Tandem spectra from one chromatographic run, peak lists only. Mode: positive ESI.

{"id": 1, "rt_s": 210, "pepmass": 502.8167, "peak_mz": [133.085,501.264,89.060,177.112,243.152,166.090,221.142,283.175,199.122,144.075,494.301,502.815,210.118,87.042], "intensity": [100,71,59,54,22,17,16,15,12,11,10,9,8,7]}

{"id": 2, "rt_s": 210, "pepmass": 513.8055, "peak_mz": [133.085,89.057,505.295,505.799,188.103,254.144,177.114,502.812,503.315,512.255,243.146,232.131,318.198,87.041], "intensity": [100,77,73,65,59,58,52,44,42,31,24,21,18,18]}

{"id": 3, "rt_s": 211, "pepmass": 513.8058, "peak_mz": [133.086,505.294,177.112,513.804,89.059,232.132,505.794,254.145,502.808,210.116,503.310,166.092,506.292,144.079], "intensity": [100,99,74,56,56,48,47,37,32,30,25,24,24,23]}

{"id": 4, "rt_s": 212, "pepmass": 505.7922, "peak_mz": [89.058,133.085,177.112,188.103,144.074,155.097,166.091,87.047,166.066,265.168,309.190,472.794,276.154,199.129], "intensity": [100,98,54,44,22,19,17,15,15,12,11,11,11,10]}

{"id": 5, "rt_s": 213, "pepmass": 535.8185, "peak_mz": [89.060,133.085,535.824,527.309,177.111,524.824,527.803,254.140,134.088,210.117,525.331,528.312,295.685,298.674], "intensity": [100,93,44,40,33,28,24,22,20,19,17,14,14,13]}

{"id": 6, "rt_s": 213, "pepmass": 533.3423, "peak_mz": [133.085,527.307,89.061,525.332,221.135,177.114,232.125,524.825,166.092,531.790,254.135,531.270,144.076,516.821], "intensity": [100,98,80,38,35,34,32,29,26,26,23,19,18,18]}

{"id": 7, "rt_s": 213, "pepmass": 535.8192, "peak_mz": [133.085,527.302,89.059,535.819,527.809,177.111,254.142,524.827,221.140,232.128,210.117,188.104,166.091,533.855], "intensity": [100,60,60,55,51,48,36,31,28,25,25,22,21,19]}

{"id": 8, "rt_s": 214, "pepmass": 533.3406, "peak_mz": [133.086,89.059,527.302,188.103,177.111,199.126,210.116,524.829,232.127,254.150,525.333,243.156,221.136,527.805], "intensity": [100,96,83,53,52,42,40,37,31,29,27,23,23,19]}

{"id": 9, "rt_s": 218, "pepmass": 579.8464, "peak_mz": [133.086,579.854,177.113,571.335,89.058,571.836,221.143,188.103,569.360,124.082,254.141,232.130,568.848,199.127], "intensity": [100,87,59,55,39,34,23,20,20,19,19,17,15,14]}

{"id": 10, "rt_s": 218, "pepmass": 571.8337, "peak_mz": [133.085,89.059,177.111,221.134,166.089,232.130,254.141,134.093,210.116,188.102,243.150,146.091,131.072,87.042], "intensity": [100,71,66,37,26,24,23,19,19,18,17,16,15,14]}

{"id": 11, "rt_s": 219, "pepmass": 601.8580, "peak_mz": [601.857,89.060,133.086,177.111,593.343,593.839,254.146,590.864,599.383,591.375,594.352,276.154,599.880,582.354], "intensity": [100,68,66,48,42,35,27,27,26,18,16,14,12,12]}

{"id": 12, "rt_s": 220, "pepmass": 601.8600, "peak_mz": [601.856,89.059,133.085,177.112,593.345,590.871,599.383,593.849,599.881,594.349,591.372,276.154,254.143,144.079], "intensity": [100,86,73,66,52,42,34,32,31,29,22,19,19,18]}

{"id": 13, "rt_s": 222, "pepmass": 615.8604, "peak_mz": [133.085,177.112,166.089,89.058,232.130,221.139,254.144,188.098,243.939,210.122,586.295,604.365,102.067,269.938], "intensity": [100,58,52,44,23,20,17,16,15,14,13,13,12,10]}

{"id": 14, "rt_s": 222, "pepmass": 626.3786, "peak_mz": [623.032,624.033,89.059,133.086,177.110,623.871,624.375,221.140,199.124,622.026,615.350,245.937,541.007,615.858], "intensity": [100,26,16,14,13,11,9,7,7,7,6,5,5,5]}

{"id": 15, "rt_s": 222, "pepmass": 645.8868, "peak_mz": [645.885,89.059,133.088,177.113,221.132,643.409,637.370,634.894,635.398,90.061,144.074,643.911,644.002,210.118], "intensity": [100,36,35,32,28,24,23,19,16,14,14,12,12,11]}

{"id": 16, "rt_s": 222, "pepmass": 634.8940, "peak_mz": [133.086,633.336,89.058,221.138,177.112,199.129,295.689,243.149,631.856,230.151,232.128,254.149,612.905,632.365], "intensity": [100,88,84,61,46,32,28,24,22,21,20,18,17,16]}

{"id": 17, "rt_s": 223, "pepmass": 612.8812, "peak_mz": [133.086,89.057,177.111,611.322,221.135,265.165,254.140,604.362,117.089,243.151,602.816,199.130,252.168,103.074], "intensity": [100,64,64,45,35,24,17,17,16,15,15,13,13,13]}

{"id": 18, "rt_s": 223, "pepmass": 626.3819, "peak_mz": [623.034,624.035,133.086,89.059,177.112,541.012,221.139,393.975,199.126,246.920,247.930,245.938,622.026,559.017], "intensity": [100,29,19,15,11,7,6,5,5,5,5,5,4,4]}

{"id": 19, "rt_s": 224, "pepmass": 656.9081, "peak_mz": [133.087,655.356,177.112,221.138,89.059,144.078,243.150,122.060,298.164,653.876,656.915,102.070,309.189,653.388], "intensity": [100,97,58,42,38,22,18,16,16,15,14,13,13,13]}

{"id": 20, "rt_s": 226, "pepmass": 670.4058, "peak_mz": [133.084,89.059,177.111,667.901,199.129,668.392,659.394,221.139,265.169,659.890,668.897,124.078,287.168,243.159], "intensity": [100,82,48,46,43,37,28,27,27,23,22,20,13,12]}

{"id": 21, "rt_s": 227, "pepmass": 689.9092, "peak_mz": [689.905,133.086,89.059,687.430,687.945,177.116,124.081,117.090,179.123,199.120,681.912,283.172,687.290,234.133], "intensity": [100,66,59,52,42,29,20,17,14,13,13,13,12,12]}

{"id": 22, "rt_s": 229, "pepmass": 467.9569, "peak_mz": [133.087,215.126,177.112,89.059,303.185,435.261,243.154,188.104,155.098,197.119,199.121,131.069,228.127,309.202], "intensity": [100,91,48,43,16,16,12,12,12,12,11,10,10,9]}

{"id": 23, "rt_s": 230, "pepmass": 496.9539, "peak_mz": [89.061,166.089,221.143,133.084,177.111,155.098,210.114,188.102,215.126,495.303,102.068,146.093,199.123,494.302], "intensity": [100,62,60,57,54,49,48,40,38,35,31,30,30,29]}

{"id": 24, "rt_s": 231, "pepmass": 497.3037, "peak_mz": [133.087,215.128,89.060,177.114,479.286,243.153,221.138,144.078,216.133,166.095,207.784,102.068,185.117,117.090], "intensity": [100,95,71,35,23,20,16,16,16,15,14,13,13,12]}

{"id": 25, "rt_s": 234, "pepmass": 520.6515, "peak_mz": [133.086,89.060,177.112,124.083,155.100,80.053,199.126,221.139,164.102,186.117,103.042,166.089,168.108,232.133], "intensity": [100,67,59,29,28,24,20,19,14,13,13,13,12,11]}

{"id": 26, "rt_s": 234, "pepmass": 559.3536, "peak_mz": [215.127,523.309,541.321,216.131,559.353,259.153,557.315,303.180,347.205,89.059,133.088,524.307,197.119,542.324], "intensity": [100,25,24,20,16,13,13,12,10,8,6,5,5,5]}

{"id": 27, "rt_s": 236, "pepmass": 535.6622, "peak_mz": [133.086,177.114,89.060,533.255,124.080,155.097,87.045,80.055,146.092,168.106,239.153,199.123,369.248,164.104], "intensity": [100,73,62,47,34,24,20,17,17,14,12,11,10,10]}

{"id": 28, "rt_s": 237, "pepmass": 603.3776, "peak_mz": [215.128,603.381,259.154,567.337,216.130,303.179,585.351,89.059,133.087,177.111,391.224,347.202,568.341,481.199], "intensity": [100,22,20,15,13,13,13,10,9,8,7,6,6,4]}

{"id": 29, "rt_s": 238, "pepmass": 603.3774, "peak_mz": [215.127,603.381,259.156,216.131,585.345,303.180,133.084,567.332,89.058,601.665,601.336,347.207,125.093,197.116], "intensity": [100,21,17,16,14,13,13,12,10,6,6,6,5,4]}

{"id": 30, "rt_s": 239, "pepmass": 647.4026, "peak_mz": [215.127,647.403,259.152,611.358,216.131,303.181,629.375,347.205,89.059,197.116,177.111,612.376,645.313,630.386], "intensity": [100,37,19,17,15,15,14,11,8,8,7,7,5,4]}

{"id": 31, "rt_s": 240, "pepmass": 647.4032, "peak_mz": [215.127,647.404,259.156,89.060,216.135,629.377,133.085,303.177,611.358,125.092,177.113,644.010,118.079,612.374], "intensity": [100,37,17,16,15,14,13,13,8,6,6,6,5,5]}

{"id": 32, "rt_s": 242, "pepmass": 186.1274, "peak_mz": [163.114,181.128,127.098,145.104,181.947,140.946,89.037,93.027,101.044,99.061,135.081,130.991,186.129,144.989], "intensity": [100,36,27,25,18,8,8,7,7,7,7,6,6,6]}

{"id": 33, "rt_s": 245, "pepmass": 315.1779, "peak_mz": [315.179,212.200,281.133,271.136,238.917,142.079,196.085,102.095,229.137,184.104,121.057,141.068,180.110,286.995], "intensity": [100,15,12,11,10,10,10,10,9,9,9,8,8,8]}

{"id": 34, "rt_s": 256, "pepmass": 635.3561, "peak_mz": [635.360,168.108,130.085,161.118,199.135,133.089,633.830,266.166,143.092,210.900,87.042,281.248,575.379,166.089], "intensity": [100,17,15,13,12,12,11,10,9,9,8,8,8,8]}

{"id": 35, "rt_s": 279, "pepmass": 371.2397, "peak_mz": [371.242,358.004,369.239,285.947,369.190,291.151,185.037,259.195,333.885,177.124,93.069,167.106,210.919,149.097], "intensity": [100,17,17,13,9,9,8,8,8,8,7,7,7,7]}

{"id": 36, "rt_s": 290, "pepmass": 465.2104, "peak_mz": [465.215,405.186,345.173,145.103,407.201,407.168,147.120,355.258,420.172,211.063,412.145,240.124,201.124,279.092], "intensity": [100,26,22,19,16,16,15,14,14,14,13,12,11,11]}

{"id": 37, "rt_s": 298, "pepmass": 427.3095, "peak_mz": [171.138,172.141,409.279,410.285,89.059,427.314,133.087,177.111,409.225,425.214,411.285], "intensity": [100,11,11,2,2,2,2,2,1,1,1]}

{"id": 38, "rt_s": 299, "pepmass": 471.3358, "peak_mz": [171.138,453.305,172.141,454.309,471.336,133.085,89.058,177.112,469.205,173.142], "intensity": [100,18,13,6,4,4,2,2,1,1]}

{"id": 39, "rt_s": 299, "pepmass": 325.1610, "peak_mz": [325.164,323.178,174.994,265.140,239.175,101.061,123.095,143.070,111.115,290.186,156.956,153.159,192.074], "intensity": [100,25,22,13,5,5,5,5,5,5,4,3,3]}

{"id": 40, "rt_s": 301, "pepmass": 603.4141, "peak_mz": [171.138,603.413,585.383,172.142,133.086,89.059,586.393,463.249,587.384,177.112,265.164], "intensity": [100,14,14,11,6,4,4,2,2,1,1]}

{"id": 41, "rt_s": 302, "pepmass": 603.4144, "peak_mz": [171.138,603.414,585.384,172.141,586.388,133.085,89.059,177.112,303.215,463.250,221.137,587.396], "intensity": [100,24,23,11,8,5,4,2,2,1,1,1]}

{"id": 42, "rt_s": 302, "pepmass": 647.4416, "peak_mz": [171.138,647.440,629.411,172.140,89.060,133.085,630.415,507.279,177.111,221.138,127.112,585.388], "intensity": [100,21,11,7,7,5,3,2,2,1,1,1]}

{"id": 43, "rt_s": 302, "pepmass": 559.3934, "peak_mz": [171.138,541.357,559.389,172.142,542.361,133.085,89.059,177.111,543.362], "intensity": [100,18,11,9,6,5,4,2,1]}

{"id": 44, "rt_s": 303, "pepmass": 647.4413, "peak_mz": [171.138,647.441,629.411,172.141,630.414,89.059,133.085,177.110,507.277,303.216,631.417,215.163,134.088,221.135], "intensity": [100,33,21,9,7,6,6,3,2,2,1,1,1,1]}

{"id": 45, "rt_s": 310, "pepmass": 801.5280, "peak_mz": [411.250,413.266,412.254,414.271,391.284,801.526,373.271,408.308,799.511,355.264,392.286,309.257,409.315,431.275], "intensity": [100,73,26,15,8,6,5,4,4,4,3,3,2,2]}

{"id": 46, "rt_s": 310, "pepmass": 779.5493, "peak_mz": [391.284,389.269,371.258,373.272,355.263,309.257,325.252,372.260,390.272,392.287,356.264,374.277,353.248,326.255], "intensity": [100,72,64,46,36,33,24,21,19,17,11,10,10,10]}

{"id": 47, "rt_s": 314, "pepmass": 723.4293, "peak_mz": [411.250,412.253,413.265,414.273,721.437,371.264,408.313,429.264,373.278,413.208,337.243,430.254,721.310,133.100], "intensity": [100,24,20,8,5,4,4,4,2,2,2,2,2,2]}

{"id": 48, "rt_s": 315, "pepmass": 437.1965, "peak_mz": [437.194,430.132,357.150,133.083,135.084,101.060,407.121,119.087,330.243,412.191,428.181,414.181,409.161,199.128], "intensity": [100,14,10,9,7,6,6,6,6,6,6,5,5,5]}

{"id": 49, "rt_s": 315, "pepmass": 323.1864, "peak_mz": [323.182,123.115,263.155,264.172,163.152,121.104,242.196,125.095,165.125,184.141,115.039,155.032,244.166,209.135], "intensity": [100,17,17,15,14,12,11,10,8,8,8,8,7,7]}

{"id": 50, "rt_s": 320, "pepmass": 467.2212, "peak_mz": [467.224,407.197,287.161,347.186,107.085,271.187,135.109,185.151,177.109,251.205,324.287,384.949,123.120,121.100], "intensity": [100,25,19,16,15,11,11,10,10,10,10,10,9,9]}

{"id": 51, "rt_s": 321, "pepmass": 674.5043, "peak_mz": [674.512,657.463,357.139,358.149,507.296,210.118,646.712,359.139,117.091,233.173,468.938,211.149,419.241,672.421], "intensity": [100,39,38,35,27,25,23,22,20,20,20,20,19,19]}

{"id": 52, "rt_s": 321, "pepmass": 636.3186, "peak_mz": [199.146,559.269,633.383,143.083,579.278,157.099,497.275,257.192,258.201,158.107,317.208,215.184,259.167,581.264], "intensity": [100,74,40,33,31,29,25,25,24,24,23,21,20,20]}

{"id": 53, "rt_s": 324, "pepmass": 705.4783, "peak_mz": [357.278,358.282,215.179,175.145,357.213,217.190,121.101,247.167,405.163,703.349,201.160,207.138,357.149,321.254], "intensity": [100,26,11,9,7,6,5,5,5,4,4,4,4,4]}

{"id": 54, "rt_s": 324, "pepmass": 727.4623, "peak_mz": [415.281,416.282,433.296,725.336,434.299,89.059,724.300,664.313,323.258,193.124,357.280,705.300,161.130,340.268], "intensity": [100,28,18,17,11,7,6,6,5,5,5,4,4,4]}

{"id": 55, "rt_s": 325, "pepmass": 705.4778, "peak_mz": [357.277,358.282,375.292,215.178,355.262,373.275,243.213,147.114,163.145,235.169,356.264,339.264,149.128,376.291], "intensity": [100,31,12,7,7,6,6,5,5,5,4,4,4,4]}

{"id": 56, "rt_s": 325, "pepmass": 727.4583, "peak_mz": [415.280,416.286,433.293,725.336,413.269,357.277,434.285,417.284,724.329,414.270,605.299,358.277,373.270,727.464], "intensity": [100,26,18,17,8,6,6,6,5,4,4,4,4,4]}

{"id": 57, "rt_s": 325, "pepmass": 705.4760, "peak_mz": [357.279,355.264,373.274,358.284,337.252,135.116,356.265,275.200,375.291,215.180,235.171,374.275,243.206,161.132], "intensity": [100,28,26,23,7,7,6,6,5,5,5,5,4,4]}

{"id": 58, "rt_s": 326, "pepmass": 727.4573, "peak_mz": [415.282,413.268,416.283,433.290,414.266,725.343,417.290,724.329,667.301,89.060,434.289,665.315,358.280,129.059], "intensity": [100,58,19,16,14,14,9,8,8,6,5,5,4,4]}

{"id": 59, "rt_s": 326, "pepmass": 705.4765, "peak_mz": [357.279,373.274,355.262,358.283,337.251,356.266,357.147,247.166,229.199,161.132,375.293,374.271,338.254,163.151], "intensity": [100,37,37,27,17,14,9,7,6,6,5,5,5,5]}

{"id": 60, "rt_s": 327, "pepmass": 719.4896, "peak_mz": [357.277,373.272,355.260,358.283,356.263,337.250,413.265,375.296,359.282,171.138,408.311,374.271,131.085,261.183], "intensity": [100,35,31,28,17,14,13,12,10,9,8,6,6,5]}

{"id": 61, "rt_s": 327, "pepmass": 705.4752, "peak_mz": [357.278,373.272,355.264,358.282,337.253,356.265,374.274,339.265,375.293,221.148,225.165,357.142,195.137,371.165], "intensity": [100,42,36,21,16,8,6,6,5,5,4,4,4,4]}

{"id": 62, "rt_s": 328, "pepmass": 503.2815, "peak_mz": [503.284,501.327,436.149,246.075,261.186,500.257,500.326,118.085,440.161,215.014,395.258,159.116,95.085,255.165], "intensity": [100,7,6,6,5,5,4,4,4,4,4,3,3,3]}

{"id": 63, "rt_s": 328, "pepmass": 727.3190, "peak_mz": [413.265,415.281,727.320,725.340,667.291,416.288,285.183,433.295,225.161,414.277,434.295,668.294,665.316,425.230], "intensity": [100,81,71,41,32,23,23,18,17,14,14,12,12,11]}

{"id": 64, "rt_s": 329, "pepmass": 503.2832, "peak_mz": [503.285,458.161,501.295,440.152,500.332,261.183,337.242,437.139,159.118,385.334,324.255,445.227,417.139,460.188], "intensity": [100,12,9,7,6,6,5,5,5,5,5,5,4,4]}

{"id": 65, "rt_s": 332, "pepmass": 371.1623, "peak_mz": [371.163,326.665,346.210,349.153,141.007,138.134,95.088,351.195,328.194,355.271,329.189,195.039,231.175,304.997], "intensity": [100,13,12,11,10,8,8,7,7,6,6,5,5,5]}

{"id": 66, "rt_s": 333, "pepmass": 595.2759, "peak_mz": [595.276,119.085,535.253,475.242,415.211,133.064,552.592,477.286,592.342,536.266,418.232,477.254,246.192,177.154], "intensity": [100,18,18,16,14,12,11,10,10,9,9,9,9,8]}

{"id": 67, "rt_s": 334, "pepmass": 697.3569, "peak_mz": [371.163,357.142,389.172,171.138,372.160,133.084,269.217,697.352,694.407,385.172,578.281,173.135,132.090,677.339], "intensity": [100,22,16,12,12,11,11,11,11,9,9,8,8,8]}

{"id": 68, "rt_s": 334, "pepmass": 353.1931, "peak_mz": [353.196,293.174,313.188,331.196,185.034,124.086,151.145,293.220,231.142,233.148,214.057,271.199,209.063,183.117], "intensity": [100,32,18,14,10,9,9,9,8,8,7,7,7,6]}

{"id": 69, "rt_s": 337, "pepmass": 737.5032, "peak_mz": [737.503,735.478,371.160,734.354,379.191,735.309,735.353,327.213,679.280,117.093,178.124,297.191,454.221,729.953], "intensity": [100,5,4,3,3,3,3,3,3,2,2,2,2,2]}

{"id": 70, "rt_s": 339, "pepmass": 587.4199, "peak_mz": [199.169,569.389,587.418,200.172,570.393,133.085,89.059,177.112,584.280,331.247,571.396,525.365,419.224,585.278], "intensity": [100,25,20,13,6,5,4,3,2,2,2,1,1,1]}

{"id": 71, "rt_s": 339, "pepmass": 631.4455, "peak_mz": [199.169,631.445,200.171,613.416,133.085,89.060,614.419,177.110,331.251,463.253,201.175], "intensity": [100,18,12,12,7,6,3,2,2,1,1]}

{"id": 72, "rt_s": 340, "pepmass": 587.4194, "peak_mz": [199.169,569.390,587.420,200.172,570.394,89.059,133.085,177.110,584.278,331.248,221.140,201.173,243.195,571.395], "intensity": [100,24,19,12,8,5,5,3,1,1,1,1,1,1]}

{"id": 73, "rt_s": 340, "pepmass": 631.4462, "peak_mz": [199.169,631.446,200.173,613.418,89.059,614.420,133.085,177.112,201.173,331.247], "intensity": [100,16,12,12,8,4,4,2,2,1]}

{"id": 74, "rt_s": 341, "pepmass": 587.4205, "peak_mz": [199.169,569.389,587.419,200.172,133.086,570.393,89.059,177.112,201.172,331.244,419.226,571.392,243.193], "intensity": [100,17,15,14,5,4,4,2,2,1,1,1,1]}

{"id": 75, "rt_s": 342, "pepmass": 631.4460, "peak_mz": [199.169,631.445,613.416,200.173,133.085,89.059,614.422,463.254,177.109,615.419,331.246,201.174], "intensity": [100,15,13,11,5,5,3,2,2,1,1,1]}

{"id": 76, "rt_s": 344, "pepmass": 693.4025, "peak_mz": [693.404,371.163,349.179,199.167,635.405,691.443,495.230,635.317,243.010,613.849,102.068,188.111,367.209,657.364], "intensity": [100,18,7,4,3,3,3,2,2,2,2,2,2,2]}

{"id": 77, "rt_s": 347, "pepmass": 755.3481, "peak_mz": [755.345,753.367,696.333,695.320,455.281,515.273,733.365,635.308,693.371,133.102,633.328,752.377,311.187,634.338], "intensity": [100,71,26,23,15,15,14,14,13,12,11,11,10,10]}

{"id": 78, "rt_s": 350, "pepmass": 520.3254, "peak_mz": [203.178,443.262,383.243,441.289,263.198,243.214,147.114,381.255,323.218,382.266,463.272,261.223,449.173,119.086], "intensity": [100,90,86,56,42,40,37,33,31,29,29,29,24,22]}

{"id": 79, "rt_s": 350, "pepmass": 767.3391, "peak_mz": [767.349,707.321,437.246,171.115,407.216,727.357,746.069,600.384,274.239,141.072,213.155,435.401,743.944,745.356], "intensity": [100,20,13,12,11,9,9,9,8,8,8,8,8,8]}

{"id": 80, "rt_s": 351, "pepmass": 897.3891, "peak_mz": [894.472,837.398,838.389,125.098,177.112,277.195,377.230,657.319,207.061,778.376,538.798,575.267,128.056,336.239], "intensity": [100,91,86,73,73,73,62,56,49,47,44,44,42,42]}

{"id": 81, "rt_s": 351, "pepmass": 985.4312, "peak_mz": [985.436,983.446,925.403,623.312,169.108,483.267,924.431,653.117,689.103,745.333,363.226,741.771,981.417,981.469], "intensity": [100,64,18,14,13,12,11,11,11,11,10,10,10,10]}

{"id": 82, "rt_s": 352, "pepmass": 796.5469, "peak_mz": [796.547,792.567,171.138,133.086,793.438,215.127,732.365,547.324,737.364,119.087,457.211,793.493,193.194,779.546], "intensity": [100,13,11,8,8,7,6,6,6,5,5,5,4,4]}

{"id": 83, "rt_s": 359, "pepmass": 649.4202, "peak_mz": [649.417,646.411,89.061,647.427,165.040,385.175,360.894,647.745,646.721,289.208,118.071,204.155,271.211,178.117], "intensity": [100,45,27,25,18,17,17,15,12,11,10,10,10,10]}

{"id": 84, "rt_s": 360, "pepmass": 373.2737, "peak_mz": [373.277,109.064,97.064,337.247,355.257,173.134,95.084,110.068,89.062,332.222,198.142,230.168,326.257,109.100], "intensity": [100,23,18,9,6,6,6,5,5,5,4,4,4,4]}

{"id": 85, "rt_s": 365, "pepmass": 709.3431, "peak_mz": [709.345,707.419,649.317,529.284,409.244,469.253,589.295,530.274,651.371,96.958,650.325,639.906,650.292,308.279], "intensity": [100,47,33,11,9,9,9,8,8,7,7,6,6,6]}

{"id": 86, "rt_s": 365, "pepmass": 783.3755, "peak_mz": [783.380,781.404,723.360,724.357,781.484,721.374,543.282,720.371,601.333,663.334,779.390,243.149,780.528,659.368], "intensity": [100,73,21,19,18,16,16,14,13,13,13,12,12,12]}

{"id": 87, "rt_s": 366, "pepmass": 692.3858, "peak_mz": [637.323,692.391,615.342,555.319,616.338,635.349,315.235,121.099,255.212,689.435,185.133,173.134,577.293,690.446], "intensity": [100,78,76,75,66,59,58,49,48,46,44,43,37,37]}

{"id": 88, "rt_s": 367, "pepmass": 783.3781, "peak_mz": [783.379,781.396,721.388,543.315,723.355,171.115,724.360,228.178,779.421,177.111,779.510,780.405,483.253,663.364], "intensity": [100,86,23,21,14,13,11,10,9,9,9,9,8,8]}

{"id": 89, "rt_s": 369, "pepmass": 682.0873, "peak_mz": [682.087,89.059,680.431,133.084,680.095,177.110,221.133,209.119,210.122,131.069,675.088,165.092,678.417,679.413], "intensity": [100,99,85,81,71,45,45,36,35,31,30,28,27,27]}

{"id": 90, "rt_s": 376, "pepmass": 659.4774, "peak_mz": [227.200,659.477,228.204,641.447,89.060,133.086,642.451,177.112,463.251,229.208,221.139], "intensity": [100,19,15,12,6,6,4,3,2,2,1]}

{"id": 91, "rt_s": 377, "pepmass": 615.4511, "peak_mz": [227.200,615.451,597.422,228.204,598.426,133.085,89.060,177.111,599.427,229.206,419.226,359.277], "intensity": [100,22,19,15,7,5,4,3,2,1,1,1]}

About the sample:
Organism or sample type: Homo sapiens
MS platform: maXis impact HD
Extract: 90% ethanol-water
Material: stool (fecal swab)
Method: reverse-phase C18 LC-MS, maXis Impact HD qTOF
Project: American Gut Phase 1 - Metabolomics
